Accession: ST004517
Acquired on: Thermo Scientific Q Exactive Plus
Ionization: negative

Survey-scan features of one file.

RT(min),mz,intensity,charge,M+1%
10.94,899.483,1.2e5,1,43
10.94,334.170,9.0e5,1,17
10.94,534.199,2.7e5,1,27
10.94,269.176,1.4e5,1,17
10.94,367.177,1.1e5,1,25
10.94,556.219,1.0e5,1,27
10.96,423.276,6.2e5,1,29
10.96,413.201,2.4e5,1,23
10.96,393.265,1.4e5,1,23
10.96,408.225,1.2e5,-,-
10.96,431.211,1.5e5,1,24
10.97,235.098,3.2e5,1,15
10.97,443.219,1.3e5,1,28
10.98,485.222,1.6e5,1,27
10.98,401.088,1.1e5,-,-
10.99,513.344,2.8e5,1,32
10.99,512.331,1.3e5,-,-
10.99,469.227,1.2e5,1,22
10.99,517.284,1.1e5,1,30
10.99,347.187,1.0e5,1,24
11.00,589.304,1.7e5,1,47
11.01,321.171,1.0e5,-,-
11.01,325.166,1.7e5,1,14
11.02,407.280,8.0e5,1,25
11.02,453.286,7.4e5,1,30
11.02,391.249,5.5e5,1,26
11.04,588.264,2.0e5,1,38
11.04,129.976,9.7e4,-,-
11.05,595.234,4.0e5,1,36
11.05,365.101,2.8e5,1,24
11.05,687.324,2.1e5,1,37
11.05,300.122,1.7e5,2,34
11.05,471.259,1.7e5,1,18
11.05,369.059,1.6e5,1,20
11.05,411.185,1.2e5,-,-
11.05,599.192,1.0e5,-,-
11.05,397.038,9.5e4,-,-
11.06,283.119,7.5e5,1,17
11.06,89.024,6.7e5,-,-
11.06,612.264,5.4e5,1,37
11.06,411.106,5.0e5,1,20
11.06,483.333,3.4e5,1,35
11.06,84.009,2.1e5,-,-
11.06,263.129,1.2e5,-,-
11.06,356.097,1.1e5,1,29
11.08,423.276,7.9e5,1,28
11.08,430.227,1.4e5,1,32
11.08,491.263,9.4e4,1,27
11.08,349.202,1.3e5,1,19
11.09,466.266,1.7e5,-,-
11.10,242.177,5.7e5,1,12
11.10,311.187,1.7e5,1,19
11.10,479.302,1.3e5,1,26
11.10,464.183,1.0e5,-,-
11.10,397.180,9.7e4,1,26
11.10,589.304,1.5e5,1,33
11.10,259.182,1.3e5,1,15
11.10,191.035,1.2e5,-,-
11.10,513.290,1.0e5,1,31
11.12,397.206,2.9e5,1,30
11.12,497.349,2.4e5,1,31
11.12,442.162,1.7e5,1,24
11.12,531.300,1.5e5,1,30
11.12,385.133,3.7e5,1,20
11.12,454.290,1.9e5,-,-
11.13,332.154,1.8e5,1,17
11.13,415.216,1.8e5,1,27
11.13,465.322,1.6e5,1,28
11.14,445.114,5.2e5,1,27
11.14,413.201,5.1e5,1,25
11.14,471.242,3.0e5,1,24
11.15,263.129,2.4e5,1,17
11.15,299.187,1.4e5,1,18
11.15,467.242,1.1e5,-,-
11.16,529.339,1.1e5,-,-
11.18,313.145,5.7e5,-,-
11.18,331.249,2.9e5,1,20
11.18,341.103,1.6e5,1,19
11.18,375.185,1.0e5,-,-
11.19,520.219,1.0e6,1,25
11.19,542.240,7.1e5,1,31
11.19,535.146,4.1e5,1,34
11.19,493.200,3.2e5,1,34
11.19,571.216,1.4e5,-,-
11.20,611.345,5.6e5,1,40
11.21,499.328,4.8e5,1,28
11.21,529.284,1.3e5,1,26
11.21,567.299,1.8e5,1,32
11.21,555.225,1.6e5,1,31
11.21,348.218,1.4e5,-,-
11.21,214.880,1.2e5,-,-
11.23,799.464,1.3e5,-,-
11.23,485.222,1.1e5,1,24
11.23,297.171,9.8e4,-,-
11.23,547.295,1.2e5,-,-
11.24,466.199,3.8e5,1,28
11.24,552.355,9.6e4,-,-
11.25,415.180,5.3e5,1,21
11.25,531.300,1.7e5,1,30
11.25,313.203,1.6e5,1,19
11.25,530.334,1.2e5,-,-
11.25,467.242,1.2e5,-,-
11.25,414.233,1.2e5,-,-
11.26,490.264,1.6e5,-,-
11.26,450.298,1.1e5,-,-
11.27,459.239,6.6e5,1,26
11.27,481.317,3.5e5,1,31
11.27,379.044,2.7e5,1,19
11.27,121.029,2.0e5,-,-
11.27,461.256,1.7e5,1,25
11.27,215.129,1.2e5,-,-
11.27,463.307,1.1e5,-,-
11.27,522.235,1.0e5,-,-
11.28,519.261,6.6e5,1,32
11.28,277.145,9.1e5,1,19
11.28,239.129,1.2e5,-,-
11.29,399.185,4.2e5,1,25
11.29,442.162,1.8e5,-,-
11.31,465.322,1.4e5,1,22
11.31,405.286,1.2e5,-,-
11.31,313.166,1.0e5,-,-
11.31,413.201,1.0e5,-,-
11.31,329.234,9.7e5,1,20
11.31,304.159,3.8e5,1,17
11.31,528.344,3.6e5,-,-
11.31,475.268,3.4e5,1,27
11.31,635.271,2.9e5,1,34
11.31,492.297,2.2e5,1,27
11.31,470.275,1.7e5,-,-
11.31,573.198,1.4e5,-,-
11.31,925.586,1.2e5,1,54
11.33,641.392,1.7e5,-,-
11.33,497.313,1.2e5,1,34
11.33,605.298,1.2e5,-,-
11.34,801.479,3.8e5,1,47
11.34,121.029,2.1e5,-,-
11.34,395.208,1.6e5,1,21
11.34,486.066,1.5e5,-,-
11.34,327.182,1.3e5,-,-
11.35,919.393,6.1e5,1,61
11.35,469.075,4.8e5,1,22
11.35,464.083,2.5e5,-,-
11.35,405.265,1.7e5,-,-
11.35,97.439,1.2e5,-,-
11.35,501.013,1.1e5,-,-
11.36,499.328,9.0e5,1,35
11.36,511.274,5.5e5,1,31
11.36,519.381,2.6e5,-,-
11.36,456.270,1.8e5,-,-
11.36,281.103,1.5e5,-,-
11.38,505.245,5.4e5,1,23
11.38,565.284,4.0e5,1,35
11.38,423.203,2.8e5,-,-
11.38,602.224,2.5e5,1,32
11.38,439.282,2.4e5,1,26
11.38,576.228,1.9e5,1,31
11.38,561.309,1.1e5,-,-
11.38,553.221,6.9e5,1,32
11.38,917.454,3.1e5,1,66
11.38,617.170,3.0e5,1,42
11.38,631.238,2.7e5,1,29
11.38,834.435,2.7e5,1,50
11.38,307.155,2.3e5,-,-
11.38,457.223,2.0e5,1,31
11.38,473.255,1.8e5,1,22
11.38,1057.520,1.7e5,1,69
11.38,274.145,1.7e5,-,-
11.38,292.159,1.5e5,-,-
11.38,663.174,1.4e5,1,41
11.38,363.218,1.3e5,-,-
11.38,624.242,1.2e5,1,50
11.38,129.313,1.1e5,-,-
11.39,443.211,4.2e5,1,25
11.41,421.130,2.4e5,-,-
11.41,572.327,1.5e5,-,-
11.41,467.242,1.2e5,-,-
11.41,359.208,1.2e5,-,-
11.41,469.281,9.3e5,1,24
11.41,481.318,6.7e5,1,29
11.41,513.344,6.3e5,-,-
11.41,423.276,4.3e5,1,25
11.41,605.299,2.2e5,1,40
11.41,963.404,2.0e5,1,55
11.41,413.219,1.3e5,-,-
11.43,530.131,3.6e5,1,28
11.43,481.091,3.3e5,-,-
11.43,628.351,1.4e5,1,46
11.43,265.109,1.1e5,-,-
11.43,528.327,9.8e4,-,-
11.43,483.087,9.5e4,-,-
11.44,397.224,3.3e5,1,25
11.44,299.187,1.8e5,-,-
11.45,375.185,9.9e5,1,21
11.45,445.114,9.0e5,1,23
11.45,609.330,8.4e5,1,37
11.45,497.349,3.4e5,1,30
11.45,381.192,2.7e5,1,21
11.45,239.093,1.6e5,-,-
11.46,803.495,7.4e5,1,48
11.46,343.213,4.6e5,1,19
